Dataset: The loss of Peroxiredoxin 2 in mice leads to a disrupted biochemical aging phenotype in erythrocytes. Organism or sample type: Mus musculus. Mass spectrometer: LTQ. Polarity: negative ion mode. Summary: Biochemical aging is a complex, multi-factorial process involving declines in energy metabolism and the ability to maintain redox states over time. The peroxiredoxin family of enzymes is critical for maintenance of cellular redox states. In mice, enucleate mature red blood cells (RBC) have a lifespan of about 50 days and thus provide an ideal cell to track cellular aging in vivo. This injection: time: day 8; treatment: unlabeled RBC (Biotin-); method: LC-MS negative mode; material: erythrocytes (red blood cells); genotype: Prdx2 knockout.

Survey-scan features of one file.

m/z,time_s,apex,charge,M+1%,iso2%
339.3,301,1.6e4,1,32,-
257.2,303,2.1e4,1,15,-
407.3,303,1.5e4,1,30,-
279.2,304,3.1e4,1,19,-
292.0,304,2.7e4,-,-,-
447.2,304,1.5e4,1,20,-
211.2,304,1.5e4,-,-,-
271.2,304,4.7e4,1,17,-
316.3,304,1.5e4,-,-,-
339.2,305,5.7e4,1,26,-
266.4,306,1.4e4,-,-,-
377.7,306,3.4e4,-,-,-
341.2,307,2.4e4,1,28,-
277.2,307,2.9e5,1,17,-
338.8,307,1.1e5,1,19,-
185.2,307,2.9e4,-,-,-
149.2,308,3.5e4,-,-,-
353.3,308,1.8e4,1,25,-
249.2,308,2.1e5,1,16,4
310.8,308,1.8e5,1,14,-
194.1,308,2.9e4,1,21,-
742.2,309,3.9e4,1,48,-
375.8,309,1.6e4,1,23,-
362.8,310,1.5e4,-,-,-
317.2,310,1.8e5,-,-,-
367.3,310,5.6e4,1,27,-
726.3,310,2.4e4,1,56,23
378.6,310,1.9e4,-,-,-
266.4,310,1.7e4,-,-,-
290.2,311,2.2e4,-,-,-
402.1,312,2.3e4,-,-,-
463.7,312,2.1e4,1,36,-
241.2,312,1.8e4,-,-,-
222.4,313,2.6e4,1,25,-
199.2,313,3.6e5,1,13,2
381.3,313,2.2e5,1,24,4
330.6,313,2.8e4,-,-,-
367.2,313,2.2e4,1,30,25
319.5,314,4.8e4,1,24,-
646.1,314,1.4e5,1,35,11
632.1,314,2.8e4,1,45,-
295.3,314,1.5e4,-,-,-
456.6,315,6.1e5,1,18,4
412.9,315,1.2e5,1,24,8
474.4,315,4.4e4,-,-,-
395.3,315,3.3e4,-,-,-
412.2,315,3.3e4,-,-,-
455.0,315,3.0e4,-,-,-
473.4,315,1.6e4,-,-,-
488.2,315,1.5e4,-,-,-
397.3,316,2.0e4,-,-,-
265.3,316,1.7e4,-,-,-
396.5,316,1.5e4,-,-,-
297.3,316,7.0e4,1,23,-
250.4,316,3.0e4,-,-,-
296.4,316,2.2e4,-,-,-
357.0,316,2.0e4,-,-,-
339.3,316,1.4e4,-,-,-
225.2,317,4.7e4,1,18,-
106.3,317,3.5e4,-,-,-
561.2,317,2.5e4,1,45,10
273.2,317,2.4e4,-,-,-
274.1,317,1.9e4,-,-,-
282.3,317,1.4e4,-,-,-
213.2,317,3.3e7,1,12,1
426.9,317,2.6e6,1,24,5
258.9,317,2.1e5,1,27,6
425.5,317,8.0e4,-,-,-
274.3,317,5.6e4,-,-,-
113.1,317,2.9e4,-,-,-
340.6,317,2.8e4,-,-,-
328.6,317,2.7e4,-,-,-
439.3,317,2.6e4,-,-,-
469.4,317,2.3e4,-,-,-
835.2,317,2.1e4,-,-,-
275.1,317,2.0e4,-,-,-
775.9,317,1.6e4,-,-,-
264.3,317,1.6e4,-,-,-
468.5,317,1.4e4,-,-,-
426.2,318,3.6e5,-,-,-
310.5,318,2.9e4,-,-,-
406.5,318,1.5e4,-,-,-
291.2,318,1.4e4,-,-,-
299.3,318,1.3e5,1,24,-
338.8,318,8.2e4,1,28,-
399.2,318,2.7e4,-,-,-
278.3,318,2.5e4,-,-,-
267.2,318,2.2e4,-,-,-
360.2,318,1.9e4,-,-,-
375.1,318,1.4e4,-,-,-
359.2,319,3.4e4,-,-,-
460.6,319,2.8e4,-,-,-
385.1,319,1.3e5,1,19,12
409.3,319,4.7e4,-,-,-
410.4,319,2.2e4,-,-,-
456.4,319,1.9e4,-,-,-
311.2,319,1.5e5,1,17,-
372.7,319,5.4e4,1,30,-
383.1,319,2.1e4,-,-,-
384.5,319,2.0e4,-,-,-
233.2,319,1.9e4,1,22,-
239.3,320,3.3e4,1,22,-
468.2,320,5.0e4,1,36,29
313.3,320,3.0e4,-,-,-
315.4,320,3.0e4,-,-,-
421.2,320,2.9e4,-,-,-
314.2,320,2.5e4,-,-,-
504.1,320,2.0e4,-,-,-
371.1,320,1.4e4,-,-,-
254.4,321,1.8e7,1,13,2
253.5,321,6.1e6,-,-,-
252.5,321,1.1e6,-,-,-
509.3,321,1.1e6,1,24,5
508.3,321,8.4e5,-,-,-
507.3,321,2.8e5,-,-,-
251.5,321,2.0e5,-,-,-
300.2,321,9.8e4,-,-,-
250.6,321,7.5e4,-,-,-
299.3,321,6.7e4,-,-,-
506.4,321,5.9e4,-,-,-
249.4,321,2.9e4,-,-,-
321.3,321,2.2e4,1,19,-
103.2,321,1.7e4,-,-,-
198.2,321,1.5e4,-,-,-
291.3,321,8.0e4,1,18,-
482.2,321,7.1e4,1,22,-
352.8,321,6.2e4,1,19,-
467.7,321,2.4e4,-,-,-
295.3,321,1.8e4,-,-,-
285.3,321,1.5e4,-,-,-
227.3,322,1.8e6,1,15,2
481.2,322,2.4e4,-,-,-
338.4,322,2.0e4,-,-,-
497.4,322,1.8e4,-,-,-
248.3,322,1.8e4,-,-,-
455.3,322,1.6e4,-,-,-
301.3,322,1.9e5,-,-,-
277.2,322,1.1e5,1,24,-
425.2,322,1.9e4,-,-,-
325.3,323,1.8e5,1,24,-
386.7,323,6.8e4,1,22,-
437.4,323,1.5e4,-,-,-
399.2,323,1.4e4,-,-,-
568.1,323,6.6e4,1,29,-
293.2,323,2.8e4,-,-,-
324.5,323,1.7e4,-,-,-
544.2,323,1.2e5,1,38,9
619.4,324,6.6e4,1,28,19
555.3,324,2.7e4,1,31,-
398.7,324,2.3e4,-,-,-
489.4,324,2.1e4,-,-,-
302.4,324,5.1e4,-,-,-
366.7,324,3.2e4,-,-,-
531.3,324,2.2e4,1,38,-
392.9,324,1.6e4,1,34,-
355.0,324,1.5e4,-,-,-
429.4,324,1.4e4,-,-,-
270.5,325,6.2e4,-,-,-
271.3,325,2.8e4,1,25,-
259.1,325,1.7e4,-,-,-
306.3,325,1.7e4,-,-,-
241.3,325,7.9e5,1,17,-
481.3,325,5.5e5,1,33,7
327.3,325,4.2e5,1,22,-
343.2,325,5.5e4,1,27,-
366.9,325,3.1e4,1,24,-
764.5,325,2.7e4,-,-,-
513.3,325,2.4e4,1,36,-
499.4,325,1.8e4,-,-,-
773.5,325,1.4e4,-,-,-
303.3,326,1.6e6,1,20,4
357.3,326,1.6e4,-,-,-
373.0,326,1.4e4,-,-,-
279.3,326,1.1e6,1,20,-
339.2,326,1.3e5,1,27,10
394.3,326,2.9e4,-,-,-
400.8,326,2.5e4,-,-,-
315.2,326,2.3e4,-,-,-
349.4,326,1.6e4,-,-,-
558.7,326,1.5e4,-,-,-
406.4,326,1.5e4,-,-,-
267.3,327,1.1e5,1,18,-
252.5,327,1.8e4,-,-,-
329.3,328,1.4e5,1,30,-
509.3,328,6.3e4,1,30,-
483.3,328,1.8e4,-,-,-
286.5,328,8.9e5,1,18,-
489.3,328,2.8e5,1,35,10
285.6,328,2.6e5,-,-,-
221.2,328,5.1e4,1,24,-
284.5,328,4.9e4,-,-,-
229.2,328,3.5e4,-,-,-
381.4,328,2.7e4,-,-,-
858.4,328,1.8e4,-,-,-
380.5,328,1.5e4,-,-,-
305.3,329,1.2e5,1,24,-
301.2,329,4.8e4,-,-,-
522.2,329,2.8e4,1,42,27
402.5,329,1.5e4,-,-,-
446.4,329,5.8e4,-,-,-
